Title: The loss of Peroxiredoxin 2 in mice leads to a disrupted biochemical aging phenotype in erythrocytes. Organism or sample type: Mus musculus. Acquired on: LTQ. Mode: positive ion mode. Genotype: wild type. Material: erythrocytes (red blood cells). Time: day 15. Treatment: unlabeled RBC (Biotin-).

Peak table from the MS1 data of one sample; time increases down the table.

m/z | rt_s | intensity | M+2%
721.1 | 292 | 3.3e4 | -
708.7 | 292 | 3.2e4 | -
878.5 | 292 | 1.4e4 | -
498.3 | 293 | 4.7e4 | -
811.2 | 293 | 4.0e4 | -
732.9 | 293 | 2.9e4 | -
623.5 | 293 | 2.9e4 | -
748.5 | 293 | 2.6e4 | -
757.0 | 293 | 2.2e4 | -
455.2 | 293 | 2.1e4 | -
412.7 | 293 | 1.7e4 | -
564.3 | 293 | 1.4e4 | -
142.2 | 293 | 1.1e4 | -
223.1 | 293 | 5.3e4 | -
571.0 | 293 | 2.4e4 | -
479.3 | 293 | 1.2e4 | -
156.3 | 293 | 1.2e4 | -
690.5 | 293 | 1.3e4 | -
410.4 | 294 | 4.3e4 | -
580.2 | 294 | 2.7e4 | -
314.1 | 294 | 2.4e4 | -
343.3 | 294 | 3.8e4 | -
194.2 | 294 | 3.1e4 | -
647.3 | 294 | 2.5e4 | -
424.3 | 294 | 1.8e4 | -
667.0 | 294 | 1.5e4 | -
488.2 | 294 | 1.2e4 | -
585.3 | 294 | 1.1e4 | -
468.3 | 294 | 1.0e4 | -
404.1 | 295 | 5.3e4 | -
317.3 | 295 | 1.4e4 | -
264.1 | 295 | 1.3e4 | -
660.2 | 295 | 1.2e4 | -
255.2 | 295 | 5.3e4 | -
219.1 | 295 | 3.0e4 | -
250.1 | 295 | 3.0e4 | -
526.3 | 295 | 2.3e4 | -
425.2 | 295 | 1.6e4 | -
105.1 | 295 | 1.3e4 | -
714.6 | 295 | 1.1e4 | -
201.0 | 295 | 7.8e4 | -
227.1 | 295 | 3.7e4 | -
284.2 | 295 | 2.9e4 | -
574.2 | 295 | 2.3e4 | -
725.3 | 295 | 1.5e4 | -
381.1 | 295 | 1.1e4 | -
267.2 | 296 | 3.6e4 | -
262.1 | 296 | 3.4e4 | -
510.2 | 296 | 1.6e4 | -
720.1 | 296 | 1.5e4 | -
381.4 | 296 | 1.3e4 | -
661.0 | 296 | 1.1e4 | -
458.7 | 296 | 9.9e3 | -
304.3 | 296 | 7.4e4 | -
498.2 | 296 | 5.8e4 | -
503.3 | 296 | 4.9e4 | -
332.2 | 296 | 4.8e4 | -
333.1 | 296 | 3.9e4 | -
684.9 | 296 | 1.7e4 | -
524.2 | 296 | 1.6e4 | -
480.1 | 296 | 1.1e4 | -
662.3 | 296 | 9.9e3 | -
542.2 | 297 | 8.1e4 | 21
547.4 | 297 | 6.8e4 | -
586.3 | 297 | 5.1e4 | -
591.5 | 297 | 4.7e4 | -
439.2 | 297 | 1.8e4 | -
406.4 | 297 | 1.3e4 | -
672.4 | 297 | 1.1e4 | -
680.5 | 297 | 1.0e4 | -
538.2 | 297 | 9.7e3 | -
377.3 | 297 | 7.4e4 | -
356.1 | 297 | 7.1e4 | -
399.3 | 297 | 5.1e4 | -
410.2 | 297 | 3.9e4 | -
635.5 | 297 | 2.6e4 | -
630.3 | 297 | 2.3e4 | -
473.5 | 297 | 1.3e4 | -
837.3 | 297 | 1.1e4 | -
380.1 | 297 | 1.0e4 | -
572.2 | 297 | 9.9e3 | -
518.3 | 297 | 3.0e4 | -
674.3 | 297 | 1.8e4 | -
526.1 | 297 | 1.3e4 | -
348.0 | 298 | 6.4e4 | -
330.1 | 298 | 4.5e4 | -
389.2 | 298 | 4.2e4 | -
351.3 | 298 | 2.8e4 | -
483.6 | 298 | 1.4e4 | -
352.3 | 298 | 3.7e4 | -
331.2 | 298 | 3.0e4 | -
388.3 | 298 | 2.9e4 | -
113.2 | 298 | 2.1e4 | -
434.7 | 298 | 1.7e4 | -
948.2 | 298 | 1.4e4 | -
138.2 | 298 | 1.3e4 | -
485.2 | 298 | 1.3e4 | -
451.3 | 298 | 1.0e4 | -
412.3 | 299 | 3.7e4 | -
805.0 | 299 | 1.8e4 | -
566.2 | 299 | 1.6e4 | -
474.5 | 299 | 1.3e4 | -
726.4 | 299 | 1.3e4 | -
744.6 | 299 | 1.1e4 | -
497.0 | 299 | 1.1e4 | -
494.5 | 299 | 1.0e4 | -
714.1 | 299 | 9.9e3 | -
154.2 | 299 | 1.1e4 | -
370.3 | 300 | 3.2e4 | -
608.5 | 300 | 1.5e4 | -
507.5 | 300 | 1.4e4 | -
637.5 | 300 | 1.0e4 | -
523.1 | 300 | 2.9e4 | -
676.3 | 300 | 1.8e4 | -
814.3 | 300 | 1.6e4 | -
311.3 | 300 | 6.4e4 | -
334.2 | 300 | 3.0e4 | -
463.4 | 300 | 2.3e4 | -
466.0 | 300 | 2.0e4 | -
452.4 | 300 | 1.3e4 | -
833.9 | 300 | 1.3e4 | -
462.4 | 300 | 1.2e4 | -
617.3 | 300 | 1.2e4 | -
508.3 | 300 | 1.0e4 | -
629.7 | 300 | 1.0e4 | -
825.6 | 301 | 7.0e4 | -
447.3 | 301 | 6.0e4 | -
129.1 | 301 | 5.8e4 | -
805.7 | 301 | 4.7e4 | -
517.3 | 301 | 4.4e4 | -
328.2 | 301 | 4.1e4 | -
505.4 | 301 | 3.3e4 | -
512.3 | 301 | 3.0e4 | -
808.8 | 301 | 2.9e4 | -
436.2 | 301 | 2.6e4 | -
500.4 | 301 | 2.6e4 | -
525.0 | 301 | 2.6e4 | -
242.3 | 301 | 2.6e4 | -
577.3 | 301 | 2.2e4 | -
469.3 | 301 | 2.2e4 | -
467.2 | 301 | 2.2e4 | -
549.5 | 301 | 2.0e4 | -
132.2 | 301 | 1.8e4 | -
521.3 | 301 | 1.8e4 | -
439.4 | 301 | 1.7e4 | -
557.4 | 301 | 1.5e4 | -
537.4 | 301 | 1.3e4 | -
573.4 | 301 | 1.3e4 | -
471.3 | 301 | 1.3e4 | -
511.4 | 301 | 1.0e4 | -
413.1 | 301 | 3.7e4 | -
464.2 | 301 | 3.1e4 | -
437.2 | 302 | 5.1e4 | -
342.4 | 302 | 2.7e4 | -
349.4 | 302 | 2.4e4 | -
286.2 | 302 | 2.2e4 | -
477.5 | 302 | 2.2e4 | -
118.2 | 302 | 1.6e4 | -
539.9 | 302 | 1.3e4 | -
551.3 | 302 | 1.3e4 | -
104.2 | 302 | 6.1e4 | -
273.2 | 302 | 5.6e4 | -
824.7 | 302 | 5.4e4 | -
824.0 | 302 | 4.8e4 | -
261.2 | 302 | 3.7e4 | -
495.3 | 302 | 2.6e4 | -
635.6 | 302 | 2.3e4 | -
468.1 | 302 | 2.3e4 | -
458.2 | 302 | 2.2e4 | -
430.3 | 302 | 2.1e4 | -
541.7 | 302 | 1.7e4 | -
481.3 | 302 | 1.6e4 | -
651.5 | 302 | 1.4e4 | -
501.3 | 302 | 1.3e4 | -
762.4 | 302 | 1.3e4 | -
712.9 | 302 | 1.2e4 | -
579.3 | 302 | 1.2e4 | -
532.3 | 302 | 1.2e4 | -
662.0 | 302 | 1.1e4 | -
666.4 | 302 | 1.1e4 | -
699.7 | 302 | 1.1e4 | -
509.4 | 302 | 1.0e4 | -
272.2 | 302 | 5.0e4 | -
714.6 | 302 | 2.7e4 | -
403.4 | 302 | 2.4e4 | -
529.4 | 302 | 1.6e4 | -
553.1 | 302 | 1.3e4 | -
641.0 | 302 | 1.2e4 | -
594.1 | 302 | 1.0e4 | -
690.4 | 303 | 8.0e4 | 21
410.6 | 303 | 6.1e4 | -
457.3 | 303 | 1.5e4 | -
623.6 | 303 | 1.4e4 | -
327.3 | 303 | 4.6e4 | -
313.2 | 303 | 4.2e4 | -
644.3 | 303 | 3.6e4 | -
600.3 | 303 | 3.5e4 | -
263.2 | 303 | 3.1e4 | -
601.3 | 303 | 2.3e4 | -
538.4 | 303 | 1.2e4 | -
